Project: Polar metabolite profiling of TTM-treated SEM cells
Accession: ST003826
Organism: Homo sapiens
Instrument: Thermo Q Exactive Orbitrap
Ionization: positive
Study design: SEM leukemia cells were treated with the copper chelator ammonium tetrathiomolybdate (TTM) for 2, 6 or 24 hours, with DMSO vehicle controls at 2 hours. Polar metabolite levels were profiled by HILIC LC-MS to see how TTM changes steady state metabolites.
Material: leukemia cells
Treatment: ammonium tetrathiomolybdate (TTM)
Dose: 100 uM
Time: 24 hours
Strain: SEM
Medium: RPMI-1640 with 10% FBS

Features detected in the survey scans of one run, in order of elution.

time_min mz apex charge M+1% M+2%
9.70 171.186 2.8e5 - - -
9.70 156.042 2.6e5 - - -
9.70 530.056 2.4e5 - - -
9.70 263.050 2.1e5 - - -
9.70 748.103 1.4e5 - - -
9.70 286.249 1.3e5 - - -
9.70 183.114 1.3e5 - - -
9.72 710.119 6.6e5 1 37 -
9.72 563.124 4.5e5 - - -
9.72 543.027 3.8e5 - - -
9.72 192.051 2.9e5 - - -
9.72 239.067 2.3e5 - - -
9.72 274.069 2.3e5 - - -
9.72 203.056 1.8e5 - - -
9.72 357.009 1.6e5 - - -
9.72 357.082 1.4e5 - - -
9.72 283.122 1.2e5 - - -
9.72 128.144 1.1e5 - - -
9.74 139.056 7.0e5 - - -
9.74 329.128 5.5e5 - - -
9.74 716.158 3.1e5 - - -
9.74 355.012 2.2e5 - - -
9.74 395.997 1.7e5 - - -
9.74 158.045 1.7e5 - - -
9.74 273.000 1.6e5 - - -
9.74 92.047 1.6e5 - - -
9.74 406.135 1.5e5 - - -
9.74 337.125 1.1e5 - - -
9.74 120.045 9.5e4 - - -
9.75 134.045 5.8e5 - - -
9.75 315.081 5.1e5 - - -
9.75 376.028 3.7e5 - - -
9.75 185.045 2.0e5 - - -
9.75 294.055 1.6e5 - - -
9.75 430.039 1.5e5 - - -
9.75 400.088 1.3e5 - - -
9.77 309.080 1.7e5 - - -
9.77 312.129 1.1e5 - - -
9.79 234.077 3.4e5 - - -
9.79 140.011 2.1e5 - - -
9.79 529.049 1.8e5 - - -
9.79 312.072 1.4e5 - - -
9.79 269.100 1.1e5 - - -
9.81 398.083 9.0e5 - - -
9.81 310.114 7.7e5 - - -
9.81 98.984 6.0e5 - - -
9.81 404.120 3.4e5 - - -
9.81 210.061 1.6e5 - - -
9.81 434.130 1.3e5 - - -
9.83 173.021 9.2e5 - - -
9.83 341.099 1.3e5 - - -
9.85 166.064 7.3e5 - - -
9.85 174.077 5.8e5 - - -
9.85 184.085 5.1e5 - - -
9.85 448.049 3.7e5 - - -
9.85 378.070 2.2e5 - - -
9.85 349.125 2.0e5 - - -
9.85 263.077 1.8e5 - - -
9.85 195.004 1.6e5 - - -
9.85 248.113 1.5e5 - - -
9.85 123.081 1.3e5 - - -
9.85 168.029 1.2e5 - - -
9.85 424.109 1.1e5 - - -
9.87 185.071 6.1e5 - - -
9.87 286.104 4.2e5 - - -
9.87 366.084 2.0e5 - - -
9.87 224.056 1.8e5 - - -
9.87 250.052 1.5e5 - - -
9.89 279.119 5.1e5 - - -
9.89 222.030 4.3e5 - - -
9.89 214.035 3.9e5 - - -
9.89 284.077 3.7e5 - - -
9.89 321.054 3.2e5 - - -
9.89 301.054 2.2e5 - - -
9.89 450.020 2.2e5 - - -
9.89 321.130 1.9e5 - - -
9.89 433.146 1.6e5 - - -
9.89 313.144 1.6e5 - - -
9.91 488.138 2.3e5 - - -
9.91 153.103 1.4e5 - - -
9.93 140.035 1.5e5 - - -
9.95 175.072 3.0e5 - - -
9.95 379.107 2.3e5 - - -
9.95 212.044 1.6e5 - - -
9.95 303.083 1.5e5 - - -
9.95 181.061 1.4e5 - - -
9.95 316.114 1.4e5 - - -
9.95 226.159 1.3e5 - - -
9.95 240.051 1.2e5 - - -
9.97 128.035 4.8e5 - - -
9.97 245.114 3.8e5 - - -
9.97 277.151 3.7e5 - - -
9.97 441.272 3.4e5 - - -
9.97 121.069 3.3e5 - - -
9.97 360.141 3.2e5 - - -
9.97 168.066 1.8e5 - - -
9.97 428.142 1.7e5 - - -
9.97 371.110 1.6e5 - - -
9.97 325.044 1.5e5 - - -
9.97 85.029 1.2e5 - - -
9.97 103.131 1.1e5 - - -
9.99 374.109 7.5e5 - - -
9.99 359.062 5.9e5 - - -
9.99 161.129 3.0e5 - - -
9.99 396.065 2.8e5 - - -
9.99 244.049 2.5e5 - - -
9.99 427.107 1.6e5 - - -
9.99 536.167 1.2e5 - - -
10.00 72.045 2.2e5 - - -
10.00 405.010 1.8e5 - - -
10.00 615.156 1.8e5 - - -
10.00 791.156 1.8e5 - - -
10.00 210.101 1.7e5 - - -
10.00 280.151 1.4e5 - - -
10.02 773.154 6.0e5 1 27 -
10.02 138.055 5.9e5 - - -
10.02 630.072 4.0e5 - - -
10.02 576.179 2.9e5 - - -
10.02 324.060 2.7e5 - - -
10.02 320.109 2.4e5 - - -
10.02 178.123 2.2e5 - - -
10.02 422.037 2.0e5 - - -
10.02 193.009 1.7e5 - - -
10.02 227.067 1.5e5 - - -
10.02 106.112 1.5e5 - - -
10.02 625.117 1.4e5 - - -
10.02 328.115 1.3e5 - - -
10.04 339.121 5.2e5 - - -
10.04 361.104 2.3e5 - - -
10.04 112.051 2.1e5 - - -
10.04 542.137 2.0e5 - - -
10.04 144.175 1.8e5 - - -
10.04 377.160 1.7e5 - - -
10.04 456.136 1.2e5 - - -
10.04 412.109 1.2e5 - - -
10.04 195.077 1.1e5 - - -
10.04 181.098 1.0e5 - - -
10.06 166.081 3.5e5 - - -
10.06 192.068 2.6e5 - - -
10.06 188.053 2.6e5 - - -
10.06 450.126 2.4e5 - - -
10.06 272.145 1.7e5 - - -
10.06 207.098 1.5e5 - - -
10.06 173.056 1.4e5 - - -
10.06 128.144 1.1e5 - - -
10.08 394.135 6.1e5 - - -
10.08 166.083 2.9e5 - - -
10.08 279.130 2.7e5 - - -
10.08 400.088 2.5e5 - - -
10.08 147.092 1.7e5 - - -
10.08 103.039 1.6e5 - - -
10.08 74.024 1.3e5 - - -
10.08 395.130 1.3e5 - - -
10.08 169.079 1.2e5 - - -
10.10 167.069 5.7e5 - - -
10.10 117.114 3.6e5 - - -
10.10 159.150 1.7e5 - - -
10.10 109.102 1.4e5 - - -
10.10 157.134 1.4e5 - - -
10.10 210.035 1.2e5 - - -
10.10 395.997 1.2e5 - - -
10.10 260.054 1.2e5 - - -
10.10 73.076 1.2e5 - - -
10.12 269.049 1.8e5 - - -
10.12 444.137 1.4e5 - - -
10.12 167.034 1.3e5 - - -
10.12 442.120 1.2e5 - - -
10.12 401.120 9.8e4 - - -
10.14 340.065 2.6e5 - - -
10.14 433.097 2.4e5 - - -
10.14 122.072 2.1e5 - - -
10.14 435.101 2.0e5 - - -
10.14 252.049 1.6e5 - - -
10.14 318.119 1.4e5 - - -
10.14 252.138 1.3e5 - - -
10.14 482.407 1.3e5 - - -
10.14 199.181 1.2e5 - - -
10.16 270.045 5.3e5 - - -
10.16 265.112 5.2e5 - - -
10.16 196.082 5.0e5 - - -
10.16 284.033 1.4e5 - - -
10.16 136.022 1.3e5 - - -
10.16 348.071 1.1e5 - - -
10.16 176.140 9.9e4 - - -
10.18 233.066 5.6e5 - - -
10.18 166.066 5.0e5 - - -
10.18 215.056 3.8e5 - - -
10.18 348.023 1.6e5 - - -
10.18 356.131 1.4e5 - - -
10.18 315.120 1.3e5 - - -
10.18 453.184 1.0e5 - - -
10.20 231.098 3.1e5 - - -
10.20 352.105 2.8e5 - - -
10.20 360.115 1.9e5 - - -
10.20 129.103 1.6e5 - - -
10.20 114.111 1.1e5 - - -
10.22 289.054 5.6e5 - - -
10.22 278.124 3.4e5 - - -
10.22 277.140 2.0e5 - - -
10.22 166.051 1.6e5 - - -
10.22 187.072 1.5e5 - - -
10.22 116.144 1.4e5 - - -
10.22 86.060 1.4e5 - - -
10.22 220.046 1.3e5 - - -
10.22 291.119 1.3e5 - - -
10.22 405.115 1.2e5 - - -
10.24 217.033 1.7e5 - - -
10.24 286.249 1.4e5 - - -
10.25 109.076 1.3e5 - - -
10.25 251.042 1.0e5 - - -
10.27 312.129 7.3e5 - - -
10.27 173.045 2.6e5 - - -
10.27 305.028 2.1e5 - - -
10.27 241.032 1.5e5 - - -
10.27 114.055 1.5e5 - - -
10.27 391.136 1.3e5 - - -
10.27 336.130 1.1e5 - - -
10.27 305.049 1.0e5 - - -
10.29 242.067 5.9e5 - - -
10.29 414.078 4.4e5 - - -
10.29 335.109 2.6e5 - - -
10.29 319.125 2.4e5 - - -
10.29 171.041 2.1e5 - - -
10.29 249.120 1.8e5 - - -
10.29 365.070 1.8e5 - - -
10.29 464.141 1.7e5 - - -
10.29 323.117 1.7e5 - - -
10.29 345.082 1.5e5 - - -
10.29 382.079 1.5e5 - - -
10.29 181.098 1.5e5 - - -
10.29 227.067 1.4e5 - - -
10.29 379.136 1.3e5 - - -
10.29 236.125 1.3e5 - - -
10.29 404.062 1.1e5 - - -
10.31 164.056 7.0e5 - - -
10.31 209.004 3.6e5 - - -
10.31 269.077 2.5e5 - - -
10.31 722.512 2.2e5 - - -
10.31 386.072 2.0e5 - - -
10.31 209.086 1.4e5 - - -
10.31 128.144 1.4e5 - - -
10.31 226.056 1.2e5 - - -
10.31 256.092 1.1e5 - - -
10.31 341.099 1.1e5 - - -
10.31 141.066 1.1e5 - - -
10.33 185.092 6.5e5 - - -
10.33 305.099 5.1e5 - - -
10.33 315.083 2.8e5 - - -
10.33 327.072 1.5e5 - - -
10.33 269.107 1.2e5 - - -
10.33 456.136 1.2e5 - - -
10.33 416.003 9.9e4 - - -
10.35 326.109 5.7e5 - - -
10.35 480.136 2.6e5 - - -
10.35 449.142 1.3e5 - - -
10.35 436.060 1.2e5 - - -
10.37 131.118 4.4e5 - - -
10.37 449.339 2.1e5 - - -
10.37 482.998 1.8e5 - - -
10.37 252.994 1.8e5 - - -
10.37 367.095 1.5e5 - - -
10.37 349.076 1.5e5 - - -
10.37 329.049 1.4e5 - - -
10.37 207.062 1.4e5 - - -
10.37 226.035 1.3e5 - - -
10.37 114.116 1.3e5 - - -
10.37 240.097 1.3e5 - - -
10.37 168.030 1.2e5 - - -
10.37 339.112 1.1e5 - - -
10.37 498.147 1.1e5 - - -
10.39 307.066 2.1e5 - - -
10.39 112.095 1.3e5 - - -
10.39 272.145 1.1e5 - - -
10.39 401.120 9.1e4 - - -
10.41 142.027 4.0e5 - - -
10.41 461.016 1.5e5 - - -
10.41 302.099 1.1e5 - - -
10.41 377.071 1.0e5 - - -
10.41 151.087 9.2e4 - - -
10.43 431.081 2.0e5 - - -
10.43 403.086 1.4e5 - - -
10.43 390.152 1.1e5 - - -
10.43 104.111 1.1e5 - - -
10.43 395.997 1.0e5 - - -
10.45 244.046 6.9e5 - - -
10.45 243.098 1.8e5 - - -
10.45 431.131 1.7e5 - - -
10.45 301.054 1.3e5 - - -
10.45 123.041 1.3e5 - - -
10.45 374.121 1.1e5 - - -
10.47 290.147 1.4e5 - - -
10.47 386.109 1.3e5 - - -
10.47 316.126 1.2e5 - - -
10.47 122.072 9.5e4 - - -
10.51 213.124 2.3e5 - - -
10.51 117.066 1.5e5 - - -
10.52 335.074 3.4e5 - - -
10.52 198.040 3.0e5 - - -
10.52 150.998 2.0e5 - - -
10.52 274.033 1.3e5 - - -
10.52 283.020 1.2e5 - - -
10.54 172.061 8.7e5 - - -
10.54 246.061 6.0e5 - - -
10.54 183.114 3.2e5 - - -
10.54 391.088 2.9e5 - - -
10.54 295.125 2.7e5 - - -
10.54 243.027 1.6e5 - - -
10.54 454.157 1.3e5 - - -
10.54 190.050 1.0e5 - - -
10.54 207.125 1.0e5 - - -
10.56 316.114 2.8e5 - - -
10.56 201.051 2.0e5 - - -
10.56 412.146 1.5e5 - - -
10.56 273.109 1.3e5 - - -
10.56 464.141 1.2e5 - - -
10.56 343.066 1.1e5 - - -
10.60 316.067 4.1e5 - - -
10.60 208.046 1.3e5 - - -
10.60 401.071 1.2e5 - - -
10.62 263.088 6.0e5 - - -
10.62 218.067 3.2e5 - - -
10.62 275.038 1.9e5 - - -
10.62 395.130 1.5e5 - - -
10.62 492.136 1.0e5 - - -
10.62 150.077 9.8e4 - - -
10.62 171.041 8.5e4 - - -
10.64 303.083 2.0e5 - - -
10.64 222.983 1.3e5 - - -
10.64 297.102 1.1e5 - - -
10.64 181.098 1.1e5 - - -
10.66 529.972 2.8e5 - - -
10.66 112.051 1.3e5 - - -
10.68 447.068 6.7e5 - - -
10.68 324.060 4.0e5 - - -
10.68 279.083 2.3e5 - - -
10.68 347.109 2.2e5 - - -
10.68 488.105 1.3e5 - - -
10.68 356.099 1.2e5 - - -
10.68 95.061 1.2e5 - - -
10.68 361.125 1.1e5 - - -
10.70 248.077 9.2e5 - - -
10.70 296.098 8.8e5 - - -
10.70 222.061 7.0e5 - - -
10.70 234.061 6.2e5 - - -
10.70 420.115 3.7e5 - - -
10.70 426.126 3.3e5 - - -
10.70 365.120 3.2e5 - - -
10.70 342.083 3.1e5 - - -
10.70 273.038 2.8e5 - - -
10.70 270.061 2.6e5 - - -
10.70 323.109 2.3e5 - - -
10.70 297.193 1.6e5 - - -
10.70 155.107 1.2e5 - - -
10.70 289.115 1.2e5 - - -
10.70 437.141 1.2e5 - - -
10.70 442.157 1.2e5 - - -
10.70 446.094 1.0e5 - - -
10.70 401.120 1.0e5 - - -
10.72 318.094 3.6e5 - - -
10.72 567.971 2.8e5 - - -
10.72 571.001 2.6e5 - - -
10.72 545.962 1.8e5 - - -
10.72 460.110 1.8e5 - - -
10.72 354.140 1.7e5 - - -
10.72 484.131 1.1e5 - - -
10.72 536.166 1.1e5 - - -
10.74 340.124 3.8e5 - - -
10.74 417.065 3.1e5 - - -
10.74 241.033 1.6e5 - - -
10.74 331.066 1.6e5 - - -
10.74 345.044 1.2e5 - - -
10.76 407.130 1.5e5 - - -
10.76 244.022 1.3e5 - - -
10.76 395.996 1.3e5 - - -
10.78 482.152 1.2e5 - - -
10.80 412.110 4.9e5 - - -
10.80 440.142 4.3e5 - - -
10.80 377.072 1.9e5 - - -
10.80 296.132 1.6e5 - - -
10.80 371.130 1.4e5 - - -
10.80 208.071 1.3e5 - - -
10.80 419.131 1.3e5 - - -
10.80 396.104 1.2e5 - - -
10.81 243.062 1.7e5 - - -
10.81 271.044 1.7e5 - - -
10.81 210.101 1.2e5 - - -
10.83 249.061 8.2e5 - - -
10.83 201.040 1.8e5 - - -
10.83 197.045 1.3e5 - - -
10.83 195.030 1.2e5 - - -
10.83 86.060 1.1e5 - - -
10.83 289.067 1.1e5 - - -
10.85 219.051 9.2e5 - - -
10.85 351.033 7.9e5 - - -
10.85 264.108 6.8e5 - - -
10.85 294.119 6.3e5 - - -
10.85 160.061 6.0e5 - - -
10.85 161.056 5.3e5 - - -
10.85 192.051 3.9e5 - - -
10.85 351.103 3.8e5 - - -
